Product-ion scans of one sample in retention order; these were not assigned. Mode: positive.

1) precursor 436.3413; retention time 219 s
# m/z	intensidade (%)
133.086	4
149.022	15
177.114	4
195.119	4
261.043	6
343.004	100
377.124	7
391.272	4
391.290	26
419.340	5
419.371	36
419.392	5
436.340	63

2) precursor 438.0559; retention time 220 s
# m/z	intensidade (%)
251.031	3
262.044	6
323.209	4
345.002	100
378.124	9
397.285	4
397.306	7
420.399	5
438.057	45

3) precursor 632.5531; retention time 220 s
# m/z	intensidade (%)
242.283	100
359.154	4
439.348	4
531.364	4
597.457	3
632.557	19

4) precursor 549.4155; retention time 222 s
# m/z	intensidade (%)
89.060	4
121.064	4
122.067	1
133.087	5
177.110	4
203.017	2
221.140	2
317.106	5
341.344	1
377.130	2
406.251	2
414.759	1
489.254	12
515.316	2
515.337	2
532.352	41
540.902	26
541.402	4
547.341	1
549.416	100

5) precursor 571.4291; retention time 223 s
# m/z	intensidade (%)
59.063	1
89.060	3
133.084	4
177.113	3
199.128	1
219.123	1
221.137	1
243.147	1
301.145	2
341.347	1
385.371	1
413.263	9
428.263	1
436.782	3
445.996	1
547.337	1
562.915	19
563.417	4
569.571	1
571.428	100

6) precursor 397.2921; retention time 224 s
# m/z	intensidade (%)
59.063	26
59.069	4
119.022	4
155.030	55
173.042	69
195.095	7
199.136	11
203.177	7
285.168	100
299.237	9
337.237	46
338.342	9
339.181	19
379.296	15
379.360	20
380.335	10

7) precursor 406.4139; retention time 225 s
# m/z	intensidade (%)
93.072	1
100.113	11
175.152	1
207.033	2
365.322	9
365.347	2
389.103	1
389.306	2
406.415	100

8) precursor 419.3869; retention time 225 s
# m/z	intensidade (%)
57.075	2
59.063	1
85.103	1
127.152	1
149.022	5
383.330	2
384.314	2
384.329	2
401.329	3
401.360	3
401.380	1
419.390	100

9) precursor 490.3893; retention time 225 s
# m/z	intensidade (%)
83.086	2
88.109	2
100.112	47
313.269	1
391.285	3
449.335	37
455.376	6
473.275	2
473.356	3
490.391	100

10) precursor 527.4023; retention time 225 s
# m/z	intensidade (%)
89.061	4
133.086	8
177.114	5
221.135	4
265.159	3
341.334	2
353.220	1
377.812	3
384.230	4
385.361	2
414.264	3
441.261	1
503.301	4
518.890	47
519.395	9
527.403	100

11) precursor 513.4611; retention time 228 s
# m/z	intensidade (%)
59.062	15
123.092	1
125.057	1
211.036	1
327.211	1
336.341	1
362.291	1
362.320	1
408.352	3
409.161	2
418.324	1
422.368	7
432.334	1
445.359	1
450.368	4
453.296	2
459.417	1
468.375	3
468.395	2
469.372	1
476.826	1
478.226	1
478.352	3
478.383	1
478.438	3
495.321	3
495.342	1
495.360	1
495.439	2
496.223	2
496.351	2
496.365	1
496.394	6
496.457	1
504.875	2
513.459	100

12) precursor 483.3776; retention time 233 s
# m/z	intensidade (%)
59.064	6
89.061	5
133.083	8
171.030	2
177.109	4
177.121	4
199.125	3
219.126	2
221.137	2
243.153	2
265.167	2
270.273	2
270.287	4
340.205	6
341.346	4
348.725	5
349.244	5
363.269	2
405.316	3
423.311	4
424.358	2
425.309	2
441.347	2
442.290	3
442.339	13
459.299	2
459.311	2
465.265	2
465.302	2
465.393	2
466.353	6
466.384	3
474.862	37
475.061	2
475.355	3
483.371	100

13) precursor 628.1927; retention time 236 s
# m/z	intensidade (%)
207.032	5
223.064	25
241.073	4
266.998	16
281.051	18
297.082	7
341.018	17
355.070	82
371.101	100
429.088	16
445.121	28
593.156	9
611.168	6
628.196	89

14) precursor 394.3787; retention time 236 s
# m/z	intensidade (%)
57.073	6
59.064	28
71.085	5
114.140	3
116.144	10
123.033	7
149.023	76
150.026	91
151.029	100
152.030	48
167.033	8
167.043	4
168.035	16
169.039	27
170.044	10
195.122	18
263.150	5
281.168	13
282.169	11
293.166	7
293.187	11
335.284	4
376.352	5
377.202	7
377.258	14
377.320	10
377.338	19
394.374	42

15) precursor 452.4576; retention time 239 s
# m/z	intensidade (%)
59.062	3
60.066	2
72.082	1
100.112	3
239.157	1
308.297	5
308.319	1
311.258	1
336.326	32
336.359	1
363.360	3
379.366	4
379.383	3
392.114	1
399.368	1
417.327	1
434.449	24
435.326	1
435.366	2
435.396	2
452.456	100

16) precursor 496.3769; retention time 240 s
# m/z	intensidade (%)
62.063	1
88.112	1
104.109	1
173.014	1
184.071	3
254.249	1
283.175	1
355.349	4
376.284	1
379.299	1
383.365	2
401.331	1
413.254	3
414.266	22
435.339	2
436.291	1
436.314	2
443.412	2
453.337	9
461.357	1
461.404	2
478.218	1
478.341	1
478.365	7
479.170	1
479.356	1
479.395	1
479.419	1
496.377	100

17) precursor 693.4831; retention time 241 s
# m/z	intensidade (%)
174.126	11
301.138	13
302.144	15
303.144	9
347.246	13
413.267	23
414.269	40
415.274	35
520.366	3
578.509	2
619.424	2
633.278	1
675.626	1
676.344	1
693.486	100

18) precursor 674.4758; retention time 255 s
# m/z	intensidade (%)
184.073	22
657.521	1
674.472	100

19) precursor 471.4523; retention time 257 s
# m/z	intensidade (%)
59.062	36
301.135	4
351.255	87
369.272	3
411.209	3
411.282	25
413.267	34
471.449	100

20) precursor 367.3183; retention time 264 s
# m/z	intensidade (%)
88.076	2
88.113	40
89.075	2
89.115	13
280.103	2
322.313	6
367.317	100

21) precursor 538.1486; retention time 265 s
# m/z	intensidade (%)
147.068	6
167.994	5
207.031	51
223.063	93
281.050	100
297.082	12
297.096	5
299.063	27
366.375	11
397.367	19
406.437	8
415.040	3
448.439	8
480.254	8
503.090	5
503.114	14
520.367	7
520.388	10
521.119	47
521.149	4

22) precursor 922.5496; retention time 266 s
# m/z	intensidade (%)
645.486	100
905.510	23
922.544	41

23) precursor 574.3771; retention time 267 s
# m/z	intensidade (%)
137.059	28
149.023	19
184.140	2
205.084	18
217.018	9
279.158	53
296.180	2
557.333	4
557.360	5
574.375	100

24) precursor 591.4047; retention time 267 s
# m/z	intensidade (%)
137.059	22
217.016	9
557.350	8
574.375	100

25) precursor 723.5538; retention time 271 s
# m/z	intensidade (%)
59.053	54
173.155	12
189.165	13
283.114	31
338.330	8
338.341	25
386.303	18
386.330	9
431.251	19
439.207	38
445.352	29
479.396	45
540.405	53
607.388	23
663.273	12
663.433	100
669.507	35
715.042	49

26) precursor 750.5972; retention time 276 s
# m/z	intensidade (%)
184.073	7
413.264	100
750.586	20

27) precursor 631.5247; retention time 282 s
# m/z	intensidade (%)
59.063	12
208.199	2
305.303	3
306.285	7
307.310	4
308.307	4
472.453	7
488.440	1
490.457	22
570.433	1
613.460	4
613.482	2
613.566	1
613.589	5
631.520	100

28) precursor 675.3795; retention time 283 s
# m/z	intensidade (%)
59.064	1
184.073	7
185.072	1
185.077	1
285.169	2
285.323	1
309.242	1
321.307	1
338.343	10
339.285	1
384.259	1
397.293	5
468.387	1
516.464	1
534.486	4
562.076	3
657.519	1
657.590	3
657.620	1
658.348	1
658.411	1
675.383	100

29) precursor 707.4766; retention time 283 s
# m/z	intensidade (%)
59.063	8
71.061	11
184.074	29
225.068	6
280.265	12
282.278	40
313.276	7
317.113	23
358.063	15
373.108	15
374.107	4
413.264	8
429.238	76
433.112	6
448.106	6
522.463	29
566.486	23
596.456	7
647.459	47
649.524	100
672.156	5
672.464	16
690.493	28

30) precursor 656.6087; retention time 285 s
# m/z	intensidade (%)
326.216	1
327.225	1
331.305	1
333.332	1
335.344	2
349.319	1
383.240	10
467.374	12
591.356	1
639.519	1
654.506	1
656.608	100

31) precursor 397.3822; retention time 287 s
# m/z	intensidade (%)
59.061	7
60.063	4
69.068	1
83.089	2
85.102	2
95.082	3
97.067	2
109.098	1
119.027	6
123.113	1
135.113	2
149.133	3
155.030	4
155.075	3
161.129	3
173.042	8
175.152	4
261.258	1
285.162	7
296.202	3
337.239	1
338.325	4
338.349	1
341.334	5
355.349	4
361.376	4
379.307	1
379.327	4
379.399	8
380.369	4
397.388	100

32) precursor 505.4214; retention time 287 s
# m/z	intensidade (%)
59.060	4
88.110	1
115.081	1
149.021	5
445.376	1
445.414	4
452.451	3
452.467	6
470.347	2
487.452	3
488.476	8
505.419	100

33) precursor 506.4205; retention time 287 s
# m/z	intensidade (%)
88.077	4
88.113	60
116.143	3
225.233	2
226.219	3
265.058	8
281.292	17
321.133	8
375.991	4
377.186	25
377.216	2
433.224	2
433.255	17
471.410	6
489.284	4
489.304	22
489.329	15
489.368	3
489.409	5
506.422	100

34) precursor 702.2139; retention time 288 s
# m/z	intensidade (%)
73.048	2
147.063	2
184.073	4
207.028	2
207.035	3
223.061	8
265.018	2
266.997	9
281.050	16
297.081	9
315.089	2
341.017	21
355.069	46
369.225	6
371.099	51
389.105	2
429.088	31
445.120	37
453.353	2
463.131	3
467.346	2
467.375	4
561.457	2
667.170	14
667.514	2
685.177	4
702.214	100

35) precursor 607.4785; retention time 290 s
# m/z	intensidade (%)
466.458	100
607.483	52

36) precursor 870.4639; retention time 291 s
# m/z	intensidade (%)
223.970	2
479.183	45
783.427	23
870.461	100

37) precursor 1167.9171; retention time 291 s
# m/z	intensidade (%)
593.435	7
594.434	8
594.453	4
595.453	100
676.492	4
1167.900	62

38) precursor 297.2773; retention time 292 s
# m/z	intensidade (%)
121.035	4
122.033	4
149.022	100
150.027	86
205.086	12
206.087	27
247.239	7
265.258	10
280.160	28
297.277	13

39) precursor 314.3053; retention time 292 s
# m/z	intensidade (%)
55.058	3
69.072	4
79.054	3
81.069	4
83.086	4
91.056	18
92.057	5
93.065	5
97.065	3
111.083	4
111.116	5
121.103	6
125.130	2
135.115	3
149.022	20
149.122	4
150.027	10
177.134	5
205.093	4
205.202	3
206.084	5
247.244	32
255.129	4
261.214	7
265.250	27
279.232	15
296.337	2
297.245	14
297.280	63
314.302	100

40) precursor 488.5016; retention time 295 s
# m/z	intensidade (%)
57.070	2
127.114	3
327.252	65
361.373	3
424.362	3
425.444	3
435.421	23
453.339	4
453.366	3
453.439	20
470.433	3
471.354	3
471.441	12
488.504	100

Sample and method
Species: Aedes albopictus
Run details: treatment: short day photoperiod (8h light:16h dark), diapause; method: QTOF positive mode; time: 11 days post-oviposition; material: eggs
Data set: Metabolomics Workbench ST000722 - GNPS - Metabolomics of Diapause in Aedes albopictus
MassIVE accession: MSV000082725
